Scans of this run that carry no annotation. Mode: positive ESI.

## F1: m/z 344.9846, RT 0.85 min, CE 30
mass: 104.9927 262.9816 145.2282 99.3131 68.3733
Height: 100.0 23.7 8.0 7.9 7.1

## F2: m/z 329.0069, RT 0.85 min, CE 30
mass: 104.9928 247.0044 92.1047 92.0997 139.9806
Height: 100.0 19.1 18.6 11.9 9.0

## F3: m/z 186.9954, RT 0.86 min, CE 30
mass: 104.9927 98.9847
Height: 100.0 4.1

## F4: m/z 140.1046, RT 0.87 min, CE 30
mass: 98.9758 116.9860 116.9723 74.0973 140.1048 134.9963 98.9846 112.0754 111.0657 56.9656 57.9356 97.0502 114.0885 98.0581
Height: 100.0 62.8 55.2 36.4 36.1 25.9 24.7 22.4 16.6 11.7 10.1 8.4 7.8 7.4

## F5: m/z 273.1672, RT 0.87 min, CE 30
mass: 273.1674 60.9627 89.2687 85.3140 136.8520 100.2069 91.3147 64.6765
Height: 100.0 17.8 16.0 14.6 14.6 13.8 13.3 12.9

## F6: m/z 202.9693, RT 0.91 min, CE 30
mass: 119.0191 137.0293 101.0087 179.0764 161.0659 120.9654 179.9777 92.1035 83.9118 103.0949 91.0888 102.0917 161.0434
Height: 100.0 40.8 24.6 16.4 15.8 10.5 9.4 7.1 5.8 5.7 5.6 5.5 5.2

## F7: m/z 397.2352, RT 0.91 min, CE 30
mass: 267.1232 92.1026 397.2336 267.7803 90.9643 105.8684 56.0012 51.9762
Height: 100.0 72.9 41.8 34.2 33.8 31.5 30.1 29.2

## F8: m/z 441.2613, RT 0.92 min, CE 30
mass: 282.6721 441.2672 362.5911 285.5041 96.0815 83.1911 50.3563 61.2959 90.1021 62.7806 51.6996
Height: 100.0 86.7 84.9 73.4 65.2 61.3 61.0 59.5 58.6 56.2 54.5

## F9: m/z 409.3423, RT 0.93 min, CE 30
mass: 92.1033 342.2549 210.8825 116.0876 158.1806 90.0915 74.0374
Height: 100.0 68.5 66.5 64.1 61.5 60.0 59.2

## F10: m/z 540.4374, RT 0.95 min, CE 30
mass: 540.4404 210.1854 313.2473 92.1028 277.2272 239.2112 260.2032 300.0169 337.8948 55.9549
Height: 100.0 56.4 48.2 45.1 30.5 27.2 23.4 20.6 19.0 16.8

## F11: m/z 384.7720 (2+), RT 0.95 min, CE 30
mass: 384.7690 334.7296 102.0917 284.6829 202.1080 234.1778 437.4007 405.4296 554.2944 701.3628 185.7632 87.2362 57.3832 226.7948
Height: 100.0 45.1 44.8 44.6 29.2 23.8 21.6 21.5 21.0 20.8 20.3 19.3 18.6 18.5

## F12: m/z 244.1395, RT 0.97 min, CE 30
mass: 161.0658 119.0191 142.0349 179.0764 137.0295 101.0087 160.0453 161.0295 124.0246 184.0814 143.0550
Height: 100.0 96.4 62.9 46.0 29.1 28.0 18.6 5.9 5.0 4.3 4.2

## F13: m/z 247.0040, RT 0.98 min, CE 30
mass: 104.9928 92.1035 164.9301 104.9638 62.0347 96.8797
Height: 100.0 23.5 15.4 10.1 9.7 9.5

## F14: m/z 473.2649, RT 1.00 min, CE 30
mass: 59.0612 92.1012 246.1230 60.8875
Height: 100.0 24.1 21.8 15.0

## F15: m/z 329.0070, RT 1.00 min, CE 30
mass: 104.9926 247.0029 98.9844 213.2546 59.9541 92.1062 92.1000 61.0137
Height: 100.0 33.4 29.7 18.8 18.8 18.4 16.7 13.9

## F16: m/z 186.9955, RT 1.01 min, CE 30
mass: 104.9927 98.9847
Height: 100.0 5.7

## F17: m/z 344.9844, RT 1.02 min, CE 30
mass: 104.9927 92.1035 257.9364 104.9122 61.0594 334.0854 262.9795
Height: 100.0 17.8 16.4 16.3 15.9 15.8 15.4

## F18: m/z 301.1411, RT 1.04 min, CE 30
mass: 136.9401 163.0906 85.1166 63.0604
Height: 100.0 97.7 97.3 85.6

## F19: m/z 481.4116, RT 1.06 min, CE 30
mass: 59.0612 295.6831 149.9308 92.1018 170.9501 88.8952
Height: 100.0 12.5 12.2 11.4 10.8 10.3

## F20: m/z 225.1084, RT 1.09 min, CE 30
mass: 142.0349 119.0191 161.0657 160.0455 179.0762 101.0087 124.0244 137.0295 184.0822
Height: 100.0 55.8 40.8 22.2 21.6 17.9 15.6 15.5 4.1

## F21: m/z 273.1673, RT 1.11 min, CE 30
mass: 273.1666 92.1000 109.3518 139.8188 54.7207 91.5740 67.6908 52.2519 69.2130
Height: 100.0 22.4 17.3 17.2 17.0 16.0 15.5 14.9 14.5

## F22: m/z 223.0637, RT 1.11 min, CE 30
mass: 149.0234 223.0644 116.9861 98.9753 105.8990
Height: 100.0 59.8 53.2 33.5 26.8

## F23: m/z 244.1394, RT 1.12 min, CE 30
mass: 119.0192 161.0657 142.0349 179.0761 101.0087 137.0294 160.0449 124.0245 184.0814 161.0294 179.0402 92.1046
Height: 100.0 85.6 67.0 43.6 31.5 31.5 14.0 7.7 7.2 5.5 5.3 4.3

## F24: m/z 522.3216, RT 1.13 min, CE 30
mass: 522.3212 135.0812 92.1020 88.0765 461.8179 57.8927 335.0096 408.7393
Height: 100.0 43.4 29.8 25.1 24.7 24.1 24.0 23.6

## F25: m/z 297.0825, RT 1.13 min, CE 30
mass: 256.2637 59.0614 160.8279 152.1704 55.0736
Height: 100.0 87.7 45.3 35.9 32.3

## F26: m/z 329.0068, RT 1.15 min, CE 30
mass: 104.9927 92.1016 98.9846 137.9606 200.7677 74.0286 53.9303
Height: 100.0 35.9 29.4 23.0 21.7 20.7 17.1

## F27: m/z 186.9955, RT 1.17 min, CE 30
mass: 104.9927 98.9847 140.9944
Height: 100.0 5.8 5.7

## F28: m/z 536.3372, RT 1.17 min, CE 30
mass: 536.3365 92.1025 58.0659 102.0916 271.2365 516.5228 164.9905
Height: 100.0 20.1 14.9 12.6 10.5 10.1 8.9

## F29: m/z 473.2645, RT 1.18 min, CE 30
mass: 59.0612 192.9257 82.7127 68.6485 60.5106
Height: 100.0 21.3 18.6 17.1 15.9

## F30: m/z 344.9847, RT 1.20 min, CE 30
mass: 104.9928 92.1056 262.9817 232.7636 67.9744
Height: 100.0 20.3 20.2 16.0 13.1

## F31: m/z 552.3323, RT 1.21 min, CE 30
mass: 552.3295 58.0660 135.0804 92.1036 408.7455
Height: 100.0 27.5 25.7 25.5 14.5

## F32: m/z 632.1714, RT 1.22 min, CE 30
mass: 92.1021 632.1705 126.0882 157.9147 147.0786
Height: 100.0 97.7 35.8 30.7 29.1

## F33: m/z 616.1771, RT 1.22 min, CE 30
mass: 616.1724 92.1003 589.8120 419.4768 580.5401 557.1657 346.3323 222.8532 55.9646 53.9007
Height: 100.0 52.8 45.1 42.4 38.8 38.7 35.2 34.9 26.9 23.6

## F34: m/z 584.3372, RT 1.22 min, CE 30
mass: 584.3370 503.8364 408.0889 540.1054 104.9720 224.9630 88.9158
Height: 100.0 85.9 76.0 71.9 70.3 68.5 64.6

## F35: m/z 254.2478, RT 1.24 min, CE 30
mass: 254.2482 112.5619 74.8584 69.9005 138.5825 71.2804 78.8103
Height: 100.0 29.9 26.1 25.4 24.8 22.2 21.2

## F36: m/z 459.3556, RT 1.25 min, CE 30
mass: 459.3562 282.1658 111.0768 72.0687 321.3346
Height: 100.0 11.8 11.7 11.5 10.8

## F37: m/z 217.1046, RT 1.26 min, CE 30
mass: 217.1046 92.1034 194.0106 95.0631 75.0888 71.9507 99.8522 70.1028 62.9692
Height: 100.0 14.2 7.4 6.3 6.0 5.9 5.7 5.3 4.9

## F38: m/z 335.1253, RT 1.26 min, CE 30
mass: 92.1027 335.1239 193.0699 60.9573
Height: 100.0 76.6 35.6 29.4

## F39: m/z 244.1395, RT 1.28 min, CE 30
mass: 119.0191 161.0658 142.0349 179.0763 137.0294 101.0089 160.0457 184.0822 124.0245 92.1040 143.0551
Height: 100.0 87.8 60.0 49.0 31.2 23.4 11.7 7.6 6.7 4.3 4.3

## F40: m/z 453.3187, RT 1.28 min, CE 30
mass: 453.3169 171.9712 194.0350 59.0611 374.4518
Height: 100.0 13.7 10.0 9.9 9.8

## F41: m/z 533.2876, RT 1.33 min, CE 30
mass: 92.1037 382.8746 90.9335 95.0857 107.8686 361.2735 530.8430
Height: 100.0 56.9 53.6 50.3 47.7 47.1 43.2

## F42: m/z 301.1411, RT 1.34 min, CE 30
mass: 92.1033 301.1398 121.8534 138.9808 61.0033 98.0623
Height: 100.0 86.9 65.7 63.7 60.0 57.9

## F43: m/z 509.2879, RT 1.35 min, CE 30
mass: 266.6270 71.9746 242.7272 238.8732 90.6866 164.2599 51.8467 52.1745 258.6640
Height: 100.0 93.8 92.6 88.6 87.6 83.1 82.7 78.7 77.9

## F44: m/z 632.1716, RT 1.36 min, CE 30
mass: 92.1038 632.1677 573.1567 338.1190
Height: 100.0 63.7 45.2 24.3

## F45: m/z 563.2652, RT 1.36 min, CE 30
mass: 563.2634 92.1034 459.8128 186.0303 179.0632
Height: 100.0 12.5 8.4 6.9 6.7

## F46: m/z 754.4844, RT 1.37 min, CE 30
mass: 92.1006 102.0917 92.1068 631.0529 344.7231 84.0286 490.0019 159.8937
Height: 100.0 81.8 72.6 36.9 36.1 33.8 33.6 31.7

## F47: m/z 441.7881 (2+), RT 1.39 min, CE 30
mass: 102.0918 334.7274 123.1168 441.7863 202.1075 216.1233 234.1773 111.9945 347.7978 83.2559 792.2751 457.1458 146.5265 177.6772
Height: 100.0 53.4 33.6 30.2 26.1 24.2 23.6 11.2 10.3 10.2 9.9 9.9 9.5 9.5

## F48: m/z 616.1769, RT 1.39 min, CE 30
mass: 616.1748 92.1045 557.1552 324.6807 408.3702 160.1416 233.9640 121.1551
Height: 100.0 60.3 51.8 28.3 27.4 25.2 24.1 23.8

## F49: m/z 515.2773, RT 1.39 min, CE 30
mass: 92.1022 134.0736 86.9095 88.0249 54.0365
Height: 100.0 60.1 56.4 53.0 41.6

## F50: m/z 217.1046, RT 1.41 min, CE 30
mass: 217.1041 92.1029 175.9995 79.4684 57.7002 57.2547
Height: 100.0 10.0 9.1 6.3 5.1 4.4

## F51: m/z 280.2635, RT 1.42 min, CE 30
mass: 280.2627 149.0231 92.1036 150.0265
Height: 100.0 70.7 49.2 29.3

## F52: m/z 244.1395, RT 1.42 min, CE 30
mass: 119.0191 161.0656 142.0349 179.0763 137.0293 101.0088 160.0455 124.0245 184.0818
Height: 100.0 92.8 56.6 50.9 29.6 19.7 12.8 7.1 5.7

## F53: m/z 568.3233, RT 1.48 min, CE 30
mass: 184.0736 427.2994 433.7264 230.1943
Height: 100.0 48.2 46.6 37.2

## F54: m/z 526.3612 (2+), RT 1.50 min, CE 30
mass: 102.0919 526.3614 209.1173 251.1636 135.0805 202.1075 385.2708 375.7637 868.5496 476.3145 184.1692 745.0925 926.6562 299.1657
Height: 100.0 92.1 79.1 56.5 45.3 33.0 30.1 29.9 23.8 23.5 21.6 16.7 16.3 16.0

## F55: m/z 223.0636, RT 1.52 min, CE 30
mass: 149.0234 92.1048 223.0635 98.9757 144.9983 70.9008 159.0618 60.9022 170.9105 67.9447
Height: 100.0 40.2 39.7 28.8 25.6 24.0 24.0 23.4 22.3 19.6

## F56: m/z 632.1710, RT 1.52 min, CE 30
mass: 632.1653 147.9722 573.1521 553.5905 244.3001 462.7971 317.8304 203.7942
Height: 100.0 36.6 36.4 35.8 28.4 27.1 26.4 26.1

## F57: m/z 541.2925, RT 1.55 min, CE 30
mass: 92.1040 219.1743 97.0651 57.0706 395.8855 469.9234 59.0612 291.7484 94.8685
Height: 100.0 74.3 42.1 36.3 32.3 32.1 32.0 29.5 28.9

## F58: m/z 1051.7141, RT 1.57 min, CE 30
mass: 1051.7015 184.1693 542.5148 608.2947 897.8748 507.1447 199.8955 173.9762 376.9244 80.1069 209.0644 95.0743
Height: 100.0 65.4 41.3 36.8 36.1 35.1 34.5 32.1 32.1 31.5 30.1 27.1

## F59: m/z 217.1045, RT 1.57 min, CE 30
mass: 217.1045 92.1025 114.0911 194.0090 137.8994 95.1068 67.0205
Height: 100.0 13.1 8.7 8.3 7.9 7.8 6.8

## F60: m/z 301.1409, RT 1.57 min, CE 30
mass: 282.6774 195.0742 236.4929 104.5908 102.1419 93.9734 89.1805
Height: 100.0 79.2 79.2 71.6 69.9 67.7 61.2

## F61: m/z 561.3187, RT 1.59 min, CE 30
mass: 92.1028 389.3056 225.7755 71.9256 67.0546
Height: 100.0 39.6 30.2 27.5 25.3

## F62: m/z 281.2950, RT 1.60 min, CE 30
mass: 281.2947
Height: 100.0

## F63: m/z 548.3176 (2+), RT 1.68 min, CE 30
mass: 184.0736 92.1029 104.1074 257.5480 1096.6696 562.0836 85.2779 758.9363 325.2663 378.3506 551.9478 310.9507 110.9358 104.0562
Height: 100.0 35.2 26.4 19.6 18.6 16.4 15.5 15.4 15.3 15.3 15.1 15.0 14.6 14.2

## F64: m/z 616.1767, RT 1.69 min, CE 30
mass: 616.1738 557.1580 92.1032 433.1247 478.0460 157.1307 547.8301 455.8144 56.0713 54.0814
Height: 100.0 59.2 31.2 29.9 26.9 25.7 25.1 23.0 21.4 19.3

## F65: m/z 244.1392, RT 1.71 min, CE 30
mass: 119.0191 161.0658 142.0349 179.0762 101.0088 137.0294 160.0454 124.0245 143.0551
Height: 100.0 75.8 60.7 35.7 33.5 25.8 13.4 8.9 4.9

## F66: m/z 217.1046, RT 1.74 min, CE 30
mass: 217.1048 92.1054 92.1004 114.0916 175.9990 193.9943 107.1143 198.8234 127.1653 101.0274 76.9635 198.7807
Height: 100.0 10.7 8.8 6.9 6.9 6.2 5.5 5.5 5.1 5.0 4.9 4.7

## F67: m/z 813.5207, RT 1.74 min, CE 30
mass: 220.9954 75.6708 109.0054 71.1067
Height: 100.0 85.0 83.4 68.5

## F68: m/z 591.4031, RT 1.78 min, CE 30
mass: 59.0613
Height: 100.0

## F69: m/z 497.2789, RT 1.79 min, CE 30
mass: 497.2765 59.0611 275.1907 104.1073 183.8430 477.4730 95.0451
Height: 100.0 26.9 26.7 25.5 25.3 24.7 23.6

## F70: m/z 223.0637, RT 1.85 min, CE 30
mass: 149.0231 92.1003 92.1056 177.1267 129.9743 78.0763 65.9612
Height: 100.0 60.5 49.2 38.2 27.5 24.9 24.6

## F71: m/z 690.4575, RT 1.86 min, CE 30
mass: 259.1693 221.1166 85.0291 543.2942 599.3629 267.1213 184.0734 203.1064 55.0357 109.9793 395.2364 63.9105
Height: 100.0 36.3 21.8 16.4 13.5 11.6 9.6 8.1 7.6 6.6 6.3 6.3

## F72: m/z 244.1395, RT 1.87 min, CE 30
mass: 161.0658 119.0191 142.0349 179.0763 137.0294 101.0088 160.0451 124.0247 184.0825 143.0557
Height: 100.0 91.4 68.5 53.0 25.2 24.5 15.0 10.1 7.2 6.4

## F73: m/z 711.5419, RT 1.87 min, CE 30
mass: 59.0613 92.1047 694.9732 81.0870 316.7572 63.9433
Height: 100.0 57.9 24.6 20.2 19.8 19.4

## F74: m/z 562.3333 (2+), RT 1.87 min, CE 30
mass: 184.0730 139.1114 308.0894 179.0492 162.0216 86.0972 913.6141 747.1232 117.2847 181.3846 92.1034 137.7901 193.2839 108.9399
Height: 100.0 11.5 11.2 11.1 8.5 7.7 5.5 5.4 5.3 5.0 5.0 5.0 4.8 4.7

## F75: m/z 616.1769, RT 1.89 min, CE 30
mass: 616.1744 92.1025 557.1655 544.7010 88.0027
Height: 100.0 64.6 50.5 36.8 24.3

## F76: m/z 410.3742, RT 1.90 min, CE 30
mass: 59.0613 92.1019 367.2018 408.7958
Height: 100.0 22.6 20.2 16.3

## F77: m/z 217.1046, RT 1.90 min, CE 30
mass: 217.1046 175.9996 95.0494 56.9754
Height: 100.0 12.6 6.0 4.8

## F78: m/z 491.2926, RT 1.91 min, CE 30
mass: 59.0612 92.1051 379.1659 267.0418 372.4046 418.9133 140.0987 77.0636
Height: 100.0 82.2 49.7 32.2 29.2 28.2 22.0 21.9

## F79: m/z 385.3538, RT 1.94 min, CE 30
mass: 59.0613 92.1003 169.8639 175.9210 314.2897 78.9664
Height: 100.0 18.5 10.2 9.2 9.1 8.0

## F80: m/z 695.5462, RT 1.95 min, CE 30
mass: 59.0612 184.0734 525.3678 581.4315 637.4936 185.0764 92.1053 321.2524 377.3187 469.3033
Height: 100.0 24.7 17.2 15.9 8.5 6.3 6.2 5.1 4.6 4.2

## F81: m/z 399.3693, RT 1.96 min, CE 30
mass: 59.0612 177.8786 287.1989 109.1018
Height: 100.0 11.0 10.4 9.9

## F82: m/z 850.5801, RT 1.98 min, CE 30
mass: 184.0730 92.1045 86.0970 406.0212 527.7843 173.0193 72.1064
Height: 100.0 11.6 7.7 7.6 6.8 6.8 6.2

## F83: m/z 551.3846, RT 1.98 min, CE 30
mass: 59.0612 372.4803 193.2532 138.6192 100.0500 68.0812 61.1660 70.4710 51.1083
Height: 100.0 6.5 6.1 5.6 5.6 5.1 5.0 5.0 4.2

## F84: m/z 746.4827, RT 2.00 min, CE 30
mass: 184.0737 395.2051 377.1952 267.1210 599.3207 543.2547 487.1932 92.1054 173.0808 321.1318 527.2992 471.2359 654.8162 219.1740
Height: 100.0 96.3 95.6 92.9 76.6 75.7 74.1 68.4 67.5 51.6 49.0 47.8 44.1 41.7

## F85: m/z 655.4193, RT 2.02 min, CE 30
mass: 259.1688 203.1067 92.1035
Height: 100.0 11.0 4.9

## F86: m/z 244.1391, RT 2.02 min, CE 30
mass: 119.0191 161.0657 142.0349 179.0764 101.0087 137.0296 160.0451 124.0244 184.0811
Height: 100.0 84.7 58.5 39.7 32.8 25.1 13.3 11.3 4.7

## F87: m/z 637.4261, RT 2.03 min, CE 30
mass: 59.0612 184.0734 156.1652 92.1037 302.9748 106.8554 198.8818 50.0090 132.9618 109.9989 59.0219
Height: 100.0 40.6 21.4 19.1 18.5 18.2 17.7 17.5 17.4 15.9 14.6

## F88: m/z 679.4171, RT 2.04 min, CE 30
mass: 679.4174 92.1008 92.1069 184.0733 574.7647 605.3473 348.7217 390.0046 192.1385 203.0612 53.9209 59.9331 53.8955
Height: 100.0 5.0 3.5 2.5 2.2 2.1 2.0 1.8 1.7 1.7 1.6 1.6 1.4

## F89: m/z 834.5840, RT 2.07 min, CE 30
mass: 184.0732 92.1021 86.0969
Height: 100.0 8.4 8.2

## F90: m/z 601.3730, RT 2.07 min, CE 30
mass: 267.1227 323.1845 163.1113 312.8252 290.3173 92.1041 154.0177
Height: 100.0 57.9 32.1 31.2 29.7 28.8 26.0

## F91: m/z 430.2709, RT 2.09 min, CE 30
mass: 192.0413 174.0301 175.0150 59.0612 372.2145 311.2937 133.0041 173.0325 133.9889 92.1014 390.2235 301.2231 166.9462 191.1057
Height: 100.0 45.7 27.0 21.9 16.7 15.3 13.4 13.3 11.9 9.3 9.0 8.6 8.2 8.0

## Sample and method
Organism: Homo sapiens
Mass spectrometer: Thermo Q Exactive Orbitrap
Study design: Human CD34+ derived erythroid cells were CRISPR edited to delete GLUT1 (SLC2A1) or given a non-targeting guide, then differentiated into reticulocytes. Metabolomics and lipidomics were run to find metabolic changes from GLUT1 absence.
Extract: MeOH:MeCN:H2O (5:3:2)
Material: cultured CD34+-derived reticulocytes
Method: lipidomics, positive mode
Project: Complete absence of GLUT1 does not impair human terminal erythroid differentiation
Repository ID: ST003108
